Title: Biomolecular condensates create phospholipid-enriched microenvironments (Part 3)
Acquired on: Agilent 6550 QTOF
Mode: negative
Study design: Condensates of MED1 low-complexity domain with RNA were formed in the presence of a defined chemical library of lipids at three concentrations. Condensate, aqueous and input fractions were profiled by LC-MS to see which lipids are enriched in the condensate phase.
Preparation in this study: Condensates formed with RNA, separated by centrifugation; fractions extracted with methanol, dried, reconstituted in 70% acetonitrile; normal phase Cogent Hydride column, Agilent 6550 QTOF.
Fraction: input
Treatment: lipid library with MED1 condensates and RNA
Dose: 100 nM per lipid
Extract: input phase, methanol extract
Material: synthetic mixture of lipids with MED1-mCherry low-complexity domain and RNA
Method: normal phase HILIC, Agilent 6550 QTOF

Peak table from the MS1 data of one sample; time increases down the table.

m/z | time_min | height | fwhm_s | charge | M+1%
473.019 | 9.21 | 8.9e3 | 14 | - | -
248.026 | 9.21 | 8.6e3 | 8 | - | -
139.014 | 9.21 | 8.6e3 | 13 | - | -
224.024 | 9.21 | 8.4e3 | 8 | - | -
483.022 | 9.21 | 7.8e3 | 23 | - | -
181.026 | 9.21 | 7.7e3 | 7 | - | -
350.914 | 9.23 | 3.7e4 | 12 | 1 | 22
247.940 | 9.23 | 2.8e4 | 68 | - | -
275.051 | 9.23 | 2.8e4 | 24 | - | -
493.077 | 9.23 | 2.5e4 | 10 | - | -
419.174 | 9.23 | 2.3e4 | 46 | - | -
345.041 | 9.23 | 2.3e4 | 16 | - | -
269.139 | 9.23 | 2.1e4 | 68 | - | -
287.087 | 9.23 | 2.0e4 | 12 | - | -
290.005 | 9.23 | 1.8e4 | 24 | - | -
272.885 | 9.23 | 1.6e4 | 27 | - | -
620.927 | 9.23 | 1.6e4 | 10 | - | -
258.921 | 9.23 | 1.6e4 | 25 | - | -
435.082 | 9.23 | 1.6e4 | 63 | - | -
260.957 | 9.23 | 1.6e4 | 8 | - | -
335.902 | 9.23 | 1.4e4 | 8 | - | -
231.175 | 9.23 | 1.4e4 | 55 | - | -
474.842 | 9.23 | 1.4e4 | 5 | - | -
133.033 | 9.23 | 1.4e4 | 6 | - | -
396.865 | 9.23 | 1.4e4 | 6 | - | -
353.211 | 9.23 | 1.3e4 | 11 | - | -
324.918 | 9.23 | 1.3e4 | 43 | - | -
227.130 | 9.23 | 1.2e4 | 54 | - | -
345.147 | 9.23 | 1.2e4 | 28 | - | -
131.945 | 9.23 | 1.2e4 | 53 | - | -
221.067 | 9.23 | 1.2e4 | 5 | - | -
598.946 | 9.23 | 1.0e4 | 7 | - | -
285.998 | 9.23 | 9.6e3 | 11 | - | -
622.923 | 9.23 | 9.4e3 | 4 | - | -
289.004 | 9.23 | 8.5e3 | 13 | - | -
297.244 | 9.23 | 8.4e3 | 26 | - | -
252.133 | 9.23 | 7.8e3 | 26 | - | -
220.003 | 9.23 | 7.2e3 | 4 | - | -
156.028 | 9.23 | 7.2e3 | 4 | - | -
485.013 | 9.23 | 7.1e3 | 21 | - | -
331.027 | 9.25 | 4.0e4 | 8 | - | -
208.935 | 9.25 | 2.8e4 | 6 | - | -
430.835 | 9.25 | 2.7e4 | 7 | - | -
304.115 | 9.25 | 2.2e4 | 30 | - | -
260.089 | 9.25 | 1.9e4 | 8 | - | -
352.859 | 9.25 | 1.9e4 | 8 | - | -
306.908 | 9.25 | 1.6e4 | 8 | - | -
116.035 | 9.25 | 1.6e4 | 23 | - | -
467.140 | 9.25 | 1.5e4 | 9 | - | -
497.153 | 9.25 | 1.4e4 | 8 | - | -
251.093 | 9.25 | 1.0e4 | 28 | - | -
393.267 | 9.25 | 1.0e4 | 27 | - | -
269.213 | 9.25 | 9.3e3 | 9 | - | -
282.024 | 9.25 | 7.6e3 | 13 | - | -
365.013 | 9.25 | 7.3e3 | 13 | - | -
352.216 | 9.26 | 3.3e4 | 81 | - | -
247.093 | 9.26 | 2.2e4 | 23 | - | -
387.024 | 9.28 | 3.5e4 | 29 | - | -
229.073 | 9.28 | 2.4e4 | 6 | - | -
307.191 | 9.30 | 2.2e4 | 53 | - | -
237.092 | 9.33 | 2.4e4 | 5 | - | -
655.168 | 9.40 | 2.6e4 | 4 | - | -
61.988 | 9.54 | 2.5e4 | 18 | - | -
575.144 | 9.58 | 3.3e4 | 7 | - | -
326.030 | 9.58 | 2.7e4 | 40 | - | -
252.915 | 9.60 | 3.0e4 | 16 | - | -
186.975 | 9.60 | 2.9e4 | 20 | - | -
176.935 | 9.61 | 3.0e4 | 11 | - | -
94.994 | 9.61 | 2.5e4 | 15 | - | -
175.938 | 9.61 | 2.2e4 | 6 | - | -
269.248 | 9.63 | 2.7e4 | 14 | - | -
373.009 | 9.63 | 2.3e4 | 9 | - | -
242.988 | 9.63 | 2.1e4 | 10 | - | -
247.094 | 9.64 | 3.4e4 | 12 | - | -
170.082 | 9.66 | 3.1e4 | 11 | - | -
154.949 | 9.66 | 2.5e4 | 12 | - | -
157.123 | 9.66 | 2.1e4 | 9 | - | -
341.004 | 9.66 | 2.1e4 | 7 | - | -
344.038 | 9.66 | 2.1e4 | 8 | - | -
387.022 | 9.66 | 2.0e4 | 7 | - | -
131.035 | 9.68 | 3.1e4 | 38 | - | -
141.017 | 9.68 | 2.8e4 | 11 | - | -
123.044 | 9.68 | 2.4e4 | 4 | - | -
94.981 | 9.68 | 2.4e4 | 12 | - | -
293.891 | 9.68 | 2.3e4 | 8 | - | -
351.220 | 9.68 | 2.2e4 | 7 | - | -
156.003 | 9.68 | 2.2e4 | 8 | - | -
252.015 | 9.69 | 3.0e4 | 12 | - | -
174.041 | 9.69 | 2.9e4 | 10 | - | -
190.035 | 9.69 | 2.4e4 | 10 | - | -
379.252 | 9.69 | 2.4e4 | 9 | - | -
207.139 | 9.69 | 2.4e4 | 12 | - | -
234.005 | 9.69 | 2.3e4 | 12 | - | -
220.989 | 9.69 | 2.1e4 | 11 | - | -
333.036 | 9.69 | 2.1e4 | 4 | - | -
277.181 | 9.71 | 3.3e4 | 18 | - | -
284.268 | 9.73 | 2.5e4 | 13 | - | -
241.217 | 9.74 | 2.3e4 | 13 | - | -
144.547 | 9.78 | 3.7e4 | 13 | - | -
635.114 | 9.89 | 4.4e4 | 8 | - | -
234.005 | 9.89 | 2.0e4 | 13 | - | -
361.001 | 9.89 | 1.7e4 | 6 | - | -
390.067 | 9.91 | 4.3e4 | 10 | - | -
358.021 | 9.94 | 3.2e4 | 7 | - | -
220.989 | 9.94 | 2.2e4 | 16 | - | -
199.171 | 9.94 | 1.9e4 | 12 | - | -
253.001 | 9.94 | 1.8e4 | 13 | - | -
407.020 | 9.96 | 2.0e4 | 10 | - | -
242.987 | 9.96 | 1.9e4 | 13 | - | -
447.030 | 9.98 | 4.2e4 | 15 | - | -
288.998 | 9.98 | 3.5e4 | 11 | - | -
465.035 | 9.98 | 2.7e4 | 10 | - | -
241.217 | 9.98 | 2.5e4 | 16 | - | -
256.236 | 9.98 | 2.1e4 | 14 | - | -
351.220 | 9.98 | 2.1e4 | 10 | - | -
127.076 | 9.98 | 1.9e4 | 12 | - | -
94.981 | 9.99 | 2.5e4 | 14 | - | -
157.123 | 9.99 | 2.4e4 | 13 | - | -
387.024 | 9.99 | 1.8e4 | 10 | - | -
170.082 | 10.01 | 3.4e4 | 13 | - | -
365.063 | 10.01 | 3.2e4 | 14 | - | -
234.158 | 10.01 | 2.9e4 | 38 | - | -
252.015 | 10.01 | 2.8e4 | 14 | - | -
405.158 | 10.01 | 2.4e4 | 9 | - | -
433.013 | 10.01 | 2.2e4 | 10 | - | -
156.003 | 10.01 | 2.1e4 | 14 | - | -
132.031 | 10.01 | 1.8e4 | 9 | - | -
174.041 | 10.03 | 3.2e4 | 16 | - | -
384.078 | 10.03 | 2.4e4 | 13 | - | -
94.994 | 10.03 | 2.3e4 | 14 | - | -
316.042 | 10.03 | 2.0e4 | 12 | - | -
612.207 | 10.03 | 2.0e4 | 10 | - | -
311.901 | 10.03 | 1.8e4 | 6 | - | -
168.991 | 10.03 | 1.7e4 | 11 | - | -
186.975 | 10.04 | 3.2e4 | 18 | - | -
269.248 | 10.04 | 2.6e4 | 16 | - | -
141.017 | 10.04 | 2.5e4 | 13 | - | -
293.891 | 10.04 | 2.4e4 | 10 | - | -
294.890 | 10.04 | 2.0e4 | 7 | - | -
191.015 | 10.04 | 1.7e4 | 5 | - | -
234.994 | 10.04 | 1.7e4 | 11 | - | -
277.181 | 10.06 | 3.2e4 | 16 | - | -
154.948 | 10.06 | 2.4e4 | 15 | - | -
207.139 | 10.06 | 2.4e4 | 15 | - | -
284.267 | 10.06 | 2.2e4 | 15 | - | -
379.252 | 10.06 | 2.1e4 | 12 | - | -
274.076 | 10.06 | 1.9e4 | 12 | - | -
211.134 | 10.06 | 1.8e4 | 11 | - | -
373.009 | 10.07 | 2.7e4 | 14 | - | -
138.986 | 10.07 | 2.4e4 | 16 | - | -
619.172 | 10.07 | 2.1e4 | 7 | - | -
252.915 | 10.07 | 1.9e4 | 12 | - | -
289.649 | 10.32 | 3.1e4 | 7 | - | -
335.047 | 10.41 | 3.7e4 | 4 | - | -
418.964 | 10.41 | 3.4e4 | 20 | - | -
117.019 | 10.42 | 4.1e4 | 7 | - | -
241.145 | 10.42 | 4.1e4 | 4 | - | -
130.944 | 10.42 | 4.0e4 | 4 | - | -
262.069 | 10.42 | 3.9e4 | 5 | - | -
261.073 | 10.42 | 3.8e4 | 4 | - | -
935.186 | 10.49 | 4.4e4 | 6 | - | -
622.124 | 10.94 | 3.6e4 | 6 | - | -
260.914 | 11.00 | 2.3e4 | 7 | - | -
322.877 | 11.02 | 4.3e4 | 13 | - | -
242.904 | 11.02 | 4.2e4 | 16 | - | -
318.885 | 11.02 | 3.7e4 | 15 | - | -
174.953 | 11.03 | 4.1e4 | 92 | - | -
96.976 | 11.03 | 3.4e4 | 63 | - | -
424.854 | 11.03 | 3.4e4 | 16 | - | -
244.954 | 11.03 | 3.1e4 | 12 | - | -
426.850 | 11.03 | 2.4e4 | 9 | - | -
264.907 | 11.07 | 2.8e4 | 17 | - | -
185.057 | 11.07 | 2.6e4 | 5 | - | -
141.067 | 11.08 | 3.5e4 | 7 | - | -
422.858 | 11.08 | 2.0e4 | 8 | - | -
564.794 | 11.10 | 2.7e4 | 11 | - | -
181.940 | 11.10 | 2.3e4 | 8 | - | -
484.821 | 11.12 | 2.5e4 | 15 | - | -
346.878 | 11.12 | 2.1e4 | 8 | - | -
226.944 | 11.13 | 2.3e4 | 14 | - | -
482.825 | 11.15 | 4.2e4 | 22 | - | -
188.976 | 11.15 | 2.1e4 | 10 | - | -
285.914 | 11.18 | 3.7e4 | 23 | - | -
480.829 | 11.20 | 3.2e4 | 18 | - | -
144.990 | 11.20 | 2.5e4 | 13 | - | -
344.882 | 11.22 | 4.3e4 | 25 | - | -
283.918 | 11.22 | 3.7e4 | 24 | - | -
156.998 | 11.22 | 3.4e4 | 61 | - | -
175.073 | 11.25 | 3.0e4 | 6 | - | -
224.948 | 11.28 | 2.8e4 | 25 | - | -
561.032 | 11.31 | 2.8e4 | 16 | - | -
236.916 | 11.31 | 2.6e4 | 18 | - | -
473.034 | 11.35 | 2.2e4 | 7 | - | -
61.988 | 11.38 | 2.4e4 | 16 | - | -
417.064 | 11.40 | 3.3e4 | 43 | - | -
141.017 | 11.41 | 3.0e4 | 61 | - | -
85.008 | 11.43 | 2.5e4 | 14 | - | -
222.952 | 11.45 | 2.9e4 | 24 | - | -
323.186 | 11.51 | 2.3e4 | 35 | - | -
162.984 | 11.53 | 2.5e4 | 25 | - | -
123.043 | 11.56 | 2.9e4 | 47 | - | -
130.945 | 11.66 | 2.5e4 | 18 | - | -
193.087 | 11.76 | 2.7e4 | 53 | - | -
200.950 | 11.88 | 3.9e4 | 72 | - | -
919.228 | 11.89 | 3.3e4 | 83 | - | -
115.921 | 11.91 | 3.9e4 | 138 | - | -
130.944 | 11.91 | 2.5e4 | 9 | - | -
340.001 | 11.93 | 2.7e4 | 20 | - | -
141.017 | 12.26 | 2.9e4 | 19 | - | -
1034.991 | 12.31 | 4.0e4 | 110 | - | -
96.976 | 12.31 | 2.8e4 | 12 | - | -
123.043 | 12.32 | 2.8e4 | 18 | - | -
392.010 | 12.57 | 3.8e4 | 253 | - | -
174.951 | 12.67 | 2.4e4 | 7 | - | -
370.062 | 12.69 | 3.0e4 | 127 | - | -
193.087 | 12.74 | 3.1e4 | 252 | - | -
261.073 | 12.74 | 3.1e4 | 201 | - | -
405.024 | 12.84 | 2.8e4 | 109 | - | -
1034.991 | 12.97 | 3.0e4 | 19 | - | -
1034.991 | 13.37 | 2.6e4 | 8 | - | -
316.044 | 13.71 | 2.8e4 | 21 | - | -
258.921 | 13.96 | 2.7e4 | 11 | - | -
405.024 | 14.01 | 3.0e4 | 48 | - | -
313.065 | 14.41 | 2.5e4 | 16 | - | -
289.443 | 14.54 | 3.2e4 | 11 | - | -
96.961 | 15.60 | 2.5e4 | 10 | - | -
261.073 | 15.62 | 2.7e4 | 19 | - | -
595.019 | 15.67 | 2.8e4 | 67 | - | -
487.050 | 15.68 | 3.4e4 | 147 | - | -
607.132 | 15.85 | 3.6e4 | 132 | - | -
392.011 | 15.98 | 2.7e4 | 20 | - | -
316.044 | 16.05 | 4.1e4 | 202 | - | -
484.879 | 16.41 | 3.2e4 | 79 | - | -
379.909 | 16.56 | 3.0e4 | 37 | - | -
272.937 | 16.76 | 3.6e4 | 82 | - | -
1034.991 | 16.89 | 2.5e4 | 9 | - | -
123.044 | 17.01 | 3.1e4 | 53 | - | -
261.073 | 17.07 | 3.0e4 | 39 | - | -
145.540 | 17.07 | 2.0e4 | 14 | - | -
215.068 | 17.16 | 2.0e4 | 15 | - | -
320.118 | 17.19 | 2.7e4 | 21 | - | -
405.159 | 17.24 | 3.6e4 | 26 | - | -
340.001 | 17.24 | 3.3e4 | 28 | - | -
419.174 | 17.25 | 1.5e4 | 20 | - | -
272.088 | 17.25 | 1.2e4 | 11 | - | -
304.115 | 17.27 | 1.3e4 | 11 | - | -
276.939 | 17.27 | 1.2e4 | 7 | - | -
231.175 | 17.27 | 1.1e4 | 19 | - | -
417.071 | 17.27 | 1.0e4 | 16 | - | -
170.083 | 17.29 | 1.7e4 | 19 | - | -
406.162 | 17.29 | 9.6e3 | 13 | - | -
418.031 | 17.29 | 8.4e3 | 30 | - | -
295.183 | 17.29 | 7.3e3 | 20 | - | -
453.998 | 17.30 | 2.4e4 | 20 | - | -
257.139 | 17.30 | 1.1e4 | 28 | - | -
339.181 | 17.30 | 9.8e3 | 47 | - | -
258.995 | 17.30 | 7.4e3 | 8 | - | -
227.092 | 17.32 | 1.3e4 | 18 | - | -
327.181 | 17.32 | 7.4e3 | 24 | - | -
116.929 | 17.34 | 4.1e4 | 31 | - | -
127.076 | 17.34 | 3.3e4 | 25 | - | -
241.110 | 17.34 | 2.2e4 | 12 | - | -
284.268 | 17.34 | 8.7e3 | 38 | - | -
186.085 | 17.34 | 8.0e3 | 24 | - | -
317.039 | 17.34 | 7.9e3 | 5 | - | -
326.030 | 17.34 | 7.6e3 | 15 | - | -
379.252 | 17.34 | 7.2e3 | 19 | - | -
312.900 | 17.34 | 7.2e3 | 18 | - | -
190.998 | 17.34 | 7.1e3 | 8 | - | -
117.929 | 17.34 | 7.0e3 | 9 | - | -
308.998 | 17.34 | 6.0e3 | 21 | - | -
156.946 | 17.35 | 8.1e3 | 45 | - | -
236.105 | 17.35 | 6.0e3 | 15 | - | -
292.892 | 17.37 | 4.1e4 | 38 | - | -
277.145 | 17.37 | 9.5e3 | 31 | - | -
130.994 | 17.37 | 8.2e3 | 43 | - | -
209.934 | 17.37 | 7.2e3 | 8 | - | -
281.070 | 17.37 | 6.7e3 | 12 | - | -
224.948 | 17.37 | 6.6e3 | 9 | - | -
142.995 | 17.37 | 6.2e3 | 10 | - | -
279.160 | 17.37 | 6.1e3 | 19 | - | -
403.176 | 17.37 | 4.1e3 | 6 | - | -
497.151 | 17.39 | 3.6e4 | 20 | 1 | 30
467.141 | 17.39 | 3.6e4 | 17 | 1 | 28
115.921 | 17.39 | 2.6e4 | 121 | - | -
210.932 | 17.39 | 2.5e4 | 17 | - | -
481.155 | 17.39 | 1.3e4 | 19 | 1 | 33
306.962 | 17.39 | 8.0e3 | 38 | - | -
75.009 | 17.39 | 7.5e3 | 13 | - | -
294.981 | 17.39 | 6.9e3 | 38 | - | -
42.001 | 17.39 | 4.2e3 | 4 | - | -
511.166 | 17.39 | 3.9e3 | 10 | - | -
283.264 | 17.40 | 3.6e4 | 179 | - | -
310.902 | 17.40 | 3.4e4 | 34 | 1 | 24
359.046 | 17.40 | 2.7e4 | 20 | 1 | 23
286.912 | 17.40 | 2.4e4 | 15 | - | -
100.934 | 17.40 | 1.2e4 | 103 | - | -
293.891 | 17.40 | 9.0e3 | 24 | - | -
272.884 | 17.40 | 8.1e3 | 14 | - | -
294.890 | 17.40 | 7.5e3 | 22 | - | -
234.979 | 17.40 | 6.4e3 | 17 | - | -
253.106 | 17.40 | 5.5e3 | 15 | - | -
134.992 | 17.40 | 5.1e3 | 17 | - | -
230.989 | 17.40 | 5.0e3 | 13 | - | -
276.969 | 17.42 | 3.4e4 | 16 | 1 | 15
561.113 | 17.42 | 1.5e4 | 17 | 1 | 40
129.019 | 17.42 | 7.9e3 | 21 | - | -
143.072 | 17.42 | 7.4e3 | 22 | - | -
351.220 | 17.42 | 7.3e3 | 30 | - | -
297.170 | 17.42 | 7.2e3 | 25 | - | -
543.102 | 17.42 | 5.7e3 | 5 | - | -
430.835 | 17.42 | 5.5e3 | 11 | - | -
371.868 | 17.42 | 4.9e3 | 11 | - | -
225.078 | 17.42 | 4.4e3 | 8 | - | -
194.938 | 17.42 | 4.2e3 | 5 | - | -
347.066 | 17.42 | 3.7e3 | 7 | - | -
235.954 | 17.44 | 2.6e4 | 19 | - | -
73.029 | 17.44 | 1.5e4 | 26 | - | -
315.929 | 17.44 | 7.8e3 | 18 | - | -
437.023 | 17.44 | 7.5e3 | 17 | - | -
324.919 | 17.44 | 6.4e3 | 10 | - | -
267.123 | 17.44 | 5.4e3 | 13 | - | -
169.964 | 17.44 | 5.4e3 | 20 | - | -
300.928 | 17.44 | 4.9e3 | 11 | - | -
281.174 | 17.44 | 4.7e3 | 11 | - | -
280.960 | 17.44 | 4.5e3 | 7 | - | -
372.867 | 17.44 | 4.4e3 | 5 | - | -
68.996 | 17.45 | 2.4e4 | 117 | - | -
354.946 | 17.45 | 1.4e4 | 18 | - | -
288.909 | 17.45 | 1.2e4 | 14 | - | -
159.066 | 17.45 | 7.4e3 | 26 | - | -
278.184 | 17.45 | 7.4e3 | 36 | - | -
545.117 | 17.45 | 7.1e3 | 15 | - | -
429.124 | 17.45 | 5.1e3 | 11 | - | -
306.909 | 17.45 | 5.0e3 | 12 | - | -
176.953 | 17.45 | 4.7e3 | 11 | - | -
457.228 | 17.45 | 4.1e3 | 9 | - | -
376.985 | 17.47 | 6.0e3 | 15 | - | -
364.890 | 17.47 | 5.6e3 | 11 | - | -
352.858 | 17.47 | 5.2e3 | 7 | - | -
252.097 | 17.47 | 4.5e3 | 8 | - | -
461.964 | 17.48 | 3.3e4 | 40 | 1 | 26
313.931 | 17.48 | 2.9e4 | 17 | - | -
130.945 | 17.48 | 2.0e4 | 111 | - | -
370.868 | 17.48 | 1.7e4 | 27 | - | -
326.993 | 17.48 | 8.0e3 | 18 | - | -
340.926 | 17.48 | 5.1e3 | 14 | - | -
575.128 | 17.48 | 4.7e3 | 9 | - | -
368.963 | 17.50 | 1.0e4 | 17 | - | -
415.108 | 17.50 | 8.5e3 | 20 | - | -
373.062 | 17.50 | 6.2e3 | 16 | - | -
346.036 | 17.50 | 5.9e3 | 11 | - | -
235.098 | 17.50 | 5.1e3 | 17 | - | -
414.885 | 17.50 | 4.9e3 | 12 | - | -
281.248 | 17.50 | 4.5e3 | 11 | - | -
272.992 | 17.50 | 4.3e3 | 13 | - | -
72.993 | 17.52 | 7.9e3 | 17 | - | -
297.280 | 17.52 | 6.4e3 | 23 | - | -
129.092 | 17.52 | 5.9e3 | 14 | - | -
319.020 | 17.52 | 4.6e3 | 5 | - | -
543.967 | 17.54 | 1.6e4 | 42 | - | -
391.908 | 17.54 | 7.5e3 | 13 | - | -
426.000 | 17.54 | 7.2e3 | 28 | - | -
225.021 | 17.54 | 5.1e3 | 14 | - | -
347.007 | 17.54 | 4.5e3 | 6 | - | -
249.972 | 17.55 | 7.4e3 | 18 | - | -
337.050 | 17.55 | 5.4e3 | 13 | - | -
235.134 | 17.57 | 4.8e3 | 14 | - | -
255.123 | 17.57 | 4.7e3 | 15 | - | -
96.977 | 17.59 | 2.6e4 | 120 | - | -
132.923 | 17.59 | 1.1e4 | 102 | - | -
142.996 | 17.59 | 8.1e3 | 8 | - | -
326.995 | 17.59 | 8.0e3 | 20 | - | -
182.987 | 17.59 | 7.7e3 | 17 | - | -
115.077 | 17.59 | 5.6e3 | 17 | - | -
544.971 | 17.59 | 4.4e3 | 12 | - | -
327.946 | 17.60 | 8.4e3 | 22 | - | -
167.071 | 17.60 | 7.3e3 | 39 | - | -
208.143 | 17.60 | 5.6e3 | 17 | - | -
369.192 | 17.63 | 6.8e3 | 31 | - | -
625.971 | 17.68 | 6.5e3 | 25 | - | -
95.980 | 17.70 | 1.7e4 | 109 | - | -
151.076 | 17.70 | 6.2e3 | 23 | - | -
171.018 | 17.72 | 6.0e3 | 13 | - | -
336.050 | 17.75 | 2.3e4 | 117 | 1 | 27
183.033 | 17.80 | 6.2e3 | 31 | - | -
142.996 | 17.82 | 7.7e3 | 16 | - | -
120.960 | 17.82 | 6.9e3 | 35 | - | -
195.139 | 17.87 | 9.3e3 | 100 | - | -
194.090 | 17.90 | 8.3e3 | 93 | - | -
181.009 | 17.92 | 2.4e4 | 82 | - | -
219.102 | 17.92 | 9.3e3 | 99 | - | -
395.244 | 17.92 | 7.6e3 | 93 | - | -
685.040 | 17.93 | 7.3e3 | 9 | - | -
470.032 | 17.95 | 8.1e3 | 28 | - | -
103.004 | 17.95 | 7.9e3 | 12 | - | -
337.235 | 17.95 | 6.7e3 | 41 | - | -
227.041 | 17.95 | 6.6e3 | 7 | - | -
195.025 | 17.96 | 1.5e4 | 79 | - | -
265.109 | 17.96 | 1.4e4 | 101 | - | -
